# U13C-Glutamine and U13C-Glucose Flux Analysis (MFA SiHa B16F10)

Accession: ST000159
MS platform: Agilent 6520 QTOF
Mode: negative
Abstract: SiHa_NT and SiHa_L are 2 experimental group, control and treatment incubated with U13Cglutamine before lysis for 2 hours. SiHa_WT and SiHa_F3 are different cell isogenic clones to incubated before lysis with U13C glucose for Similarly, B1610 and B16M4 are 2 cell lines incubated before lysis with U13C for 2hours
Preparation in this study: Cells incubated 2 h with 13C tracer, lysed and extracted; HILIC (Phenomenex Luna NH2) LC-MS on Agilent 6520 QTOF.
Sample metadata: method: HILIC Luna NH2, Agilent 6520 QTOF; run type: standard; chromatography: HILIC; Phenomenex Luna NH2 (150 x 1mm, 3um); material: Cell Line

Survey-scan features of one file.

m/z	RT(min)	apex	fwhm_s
276.101	31.56	1.1e3	16
319.145	31.56	1.0e3	22
272.105	31.58	1.6e3	7
291.099	31.60	2.0e3	30
235.182	31.60	1.3e3	50
432.258	31.60	1.1e3	40
212.078	31.60	9.5e2	7
277.124	31.63	1.4e3	10
196.996	31.65	1.4e3	48
293.892	31.66	1.2e3	112
377.189	31.66	1.1e3	118
120.039	31.66	1.1e3	9
443.139	31.66	1.0e3	7
348.155	31.66	9.9e2	36
176.898	31.66	9.9e2	41
274.054	31.68	1.3e3	65
361.190	31.70	1.3e3	21
288.912	31.70	1.2e3	59
327.032	31.70	1.1e3	15
265.006	31.70	1.1e3	29
261.128	31.70	1.0e3	28
286.104	31.71	1.4e3	41
494.948	31.71	1.2e3	28
345.088	31.71	1.1e3	38
209.068	31.73	2.0e3	6
272.103	31.73	1.9e3	27
290.061	31.73	1.6e3	42
357.995	31.73	1.1e3	9
284.268	31.73	1.1e3	57
276.097	31.73	1.0e3	8
262.074	31.73	1.0e3	48
277.121	31.75	1.5e3	8
234.080	31.75	9.7e2	43
465.160	31.78	1.7e3	18
220.065	31.78	1.2e3	78
443.131	31.80	1.0e3	10
709.562	31.81	1.3e3	87
209.070	31.83	2.3e3	152
248.044	31.83	1.0e3	21
263.103	31.85	1.3e3	4
